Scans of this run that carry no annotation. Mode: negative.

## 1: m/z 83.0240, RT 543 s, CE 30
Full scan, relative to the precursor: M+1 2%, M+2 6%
peak_mz | RelativeIntensity
---: | ---:
50.0523 | 0.036
66.9579 | 0.061
83.0240 | 1.000

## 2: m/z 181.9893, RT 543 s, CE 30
peak_mz | RelativeIntensity
---: | ---:
61.9871 | 0.031
68.9946 | 0.563
88.0018 | 0.029
112.9847 | 1.000

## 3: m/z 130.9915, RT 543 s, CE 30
peak_mz | RelativeIntensity
---: | ---:
61.9872 | 1.000

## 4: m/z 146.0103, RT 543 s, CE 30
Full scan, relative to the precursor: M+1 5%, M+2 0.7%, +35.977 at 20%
peak_mz | RelativeIntensity
---: | ---:
61.9872 | 1.000

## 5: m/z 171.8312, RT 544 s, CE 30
peak_mz | RelativeIntensity
---: | ---:
57.0228 | 0.055
58.9304 | 0.051
61.9871 | 0.111
67.0357 | 0.056
79.8815 | 0.060
80.9340 | 0.066
99.9248 | 0.086
115.9197 | 0.088
134.8645 | 0.972
136.8623 | 1.000
154.9472 | 0.526
164.8995 | 0.123
164.9115 | 0.115
171.8314 | 0.113

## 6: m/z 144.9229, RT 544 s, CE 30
peak_mz | RelativeIntensity
---: | ---:
61.9191 | 0.039
80.9637 | 0.046
80.9944 | 0.264
83.0494 | 0.048
99.0803 | 0.115
101.0598 | 0.083
102.9224 | 0.061
115.9199 | 1.000
117.1202 | 0.051
118.0145 | 0.051

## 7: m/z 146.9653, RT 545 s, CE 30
peak_mz | RelativeIntensity
---: | ---:
61.9872 | 1.000

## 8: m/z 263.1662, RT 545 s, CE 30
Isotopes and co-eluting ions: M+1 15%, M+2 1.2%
peak_mz | RelativeIntensity
---: | ---:
164.9052 | 0.064
200.8938 | 0.044
208.1847 | 0.044
219.1761 | 0.329
263.1664 | 1.000

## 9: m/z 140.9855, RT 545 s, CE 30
peak_mz | RelativeIntensity
---: | ---:
67.9847 | 0.061
99.9250 | 1.000

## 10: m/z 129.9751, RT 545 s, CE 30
peak_mz | RelativeIntensity
---: | ---:
61.9872 | 1.000

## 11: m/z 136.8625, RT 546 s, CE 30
peak_mz | RelativeIntensity
---: | ---:
93.0335 | 0.146
108.0204 | 0.090
109.0511 | 0.094
136.8622 | 1.000

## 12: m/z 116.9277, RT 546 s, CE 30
peak_mz | RelativeIntensity
---: | ---:
59.0126 | 0.007
66.0086 | 0.048
73.0283 | 0.026
90.0085 | 0.008
99.9249 | 0.243
100.9250 | 0.034
116.9277 | 1.000

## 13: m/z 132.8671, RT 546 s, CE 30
peak_mz | RelativeIntensity
---: | ---:
61.9871 | 0.112
63.9914 | 0.087
68.9946 | 1.000
112.9848 | 0.319
115.9199 | 0.117
132.8672 | 0.788

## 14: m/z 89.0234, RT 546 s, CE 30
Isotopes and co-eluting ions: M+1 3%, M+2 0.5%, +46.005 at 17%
peak_mz | RelativeIntensity
---: | ---:
51.7902 | 0.035
53.2118 | 0.032
58.6398 | 0.035
71.0128 | 0.043
71.2714 | 0.050
74.3975 | 0.037
89.0234 | 1.000

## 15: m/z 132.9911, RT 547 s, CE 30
peak_mz | RelativeIntensity
---: | ---:
61.9871 | 0.075
63.9914 | 0.047
68.9946 | 1.000
112.9848 | 0.337
115.9200 | 0.126

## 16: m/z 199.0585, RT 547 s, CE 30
peak_mz | RelativeIntensity
---: | ---:
60.9932 | 0.031
61.9872 | 1.000
75.0804 | 0.037
162.8390 | 0.056
164.8952 | 0.070
165.0962 | 0.040

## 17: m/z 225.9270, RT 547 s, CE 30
peak_mz | RelativeIntensity
---: | ---:
61.9872 | 1.000
122.8328 | 0.091
164.8946 | 0.121
225.9274 | 0.294

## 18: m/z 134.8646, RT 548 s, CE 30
peak_mz | RelativeIntensity
---: | ---:
65.0132 | 0.021
134.8647 | 1.000

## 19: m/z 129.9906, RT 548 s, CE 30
peak_mz | RelativeIntensity
---: | ---:
61.9872 | 1.000

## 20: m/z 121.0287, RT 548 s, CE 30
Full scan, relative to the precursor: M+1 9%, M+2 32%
peak_mz | RelativeIntensity
---: | ---:
61.9872 | 0.558
93.0334 | 0.159
101.8645 | 0.065
121.0289 | 1.000

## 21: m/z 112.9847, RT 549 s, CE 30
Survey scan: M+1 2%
peak_mz | RelativeIntensity
---: | ---:
68.9946 | 1.000
112.9848 | 0.036

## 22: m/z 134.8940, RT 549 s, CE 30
peak_mz | RelativeIntensity
---: | ---:
61.9874 | 0.025
65.0136 | 0.041
109.0511 | 0.031
134.8939 | 1.000

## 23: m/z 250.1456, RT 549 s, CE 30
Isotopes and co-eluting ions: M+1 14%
peak_mz | RelativeIntensity
---: | ---:
68.9945 | 0.251
75.9280 | 0.041
112.9846 | 0.372
164.9006 | 0.088
225.0596 | 0.050
250.1459 | 1.000

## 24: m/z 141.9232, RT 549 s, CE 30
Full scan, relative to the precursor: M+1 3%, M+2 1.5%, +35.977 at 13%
peak_mz | RelativeIntensity
---: | ---:
99.9249 | 1.000
100.9250 | 0.051
109.9331 | 0.057
141.9234 | 0.070

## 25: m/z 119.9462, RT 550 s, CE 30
peak_mz | RelativeIntensity
---: | ---:
57.0544 | 0.024
61.9872 | 1.000
108.9046 | 0.034

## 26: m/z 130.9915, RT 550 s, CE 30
peak_mz | RelativeIntensity
---: | ---:
61.9872 | 1.000

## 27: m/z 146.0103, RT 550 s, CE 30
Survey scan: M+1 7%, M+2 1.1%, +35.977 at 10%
peak_mz | RelativeIntensity
---: | ---:
61.9872 | 1.000

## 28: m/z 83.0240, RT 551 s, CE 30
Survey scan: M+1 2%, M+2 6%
peak_mz | RelativeIntensity
---: | ---:
64.8725 | 0.032
75.0605 | 0.033
83.0240 | 1.000

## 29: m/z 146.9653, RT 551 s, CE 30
peak_mz | RelativeIntensity
---: | ---:
61.9872 | 1.000

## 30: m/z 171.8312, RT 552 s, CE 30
peak_mz | RelativeIntensity
---: | ---:
54.0465 | 0.031
82.8963 | 0.036
99.9249 | 0.068
128.1237 | 0.039
134.8648 | 1.000
136.8622 | 0.995
154.9470 | 0.275
164.8863 | 0.064
171.8321 | 0.186

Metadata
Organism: Homo sapiens
Instrument: Thermo Q Exactive Orbitrap
Preparation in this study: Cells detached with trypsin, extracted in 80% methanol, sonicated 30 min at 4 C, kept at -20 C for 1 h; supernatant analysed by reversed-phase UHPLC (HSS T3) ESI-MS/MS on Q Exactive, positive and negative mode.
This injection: treatment: normoxia (control); method: negative mode, reversed phase; material: cultured cells; strain: T24 bladder cancer cell line; time: 24 h
Study: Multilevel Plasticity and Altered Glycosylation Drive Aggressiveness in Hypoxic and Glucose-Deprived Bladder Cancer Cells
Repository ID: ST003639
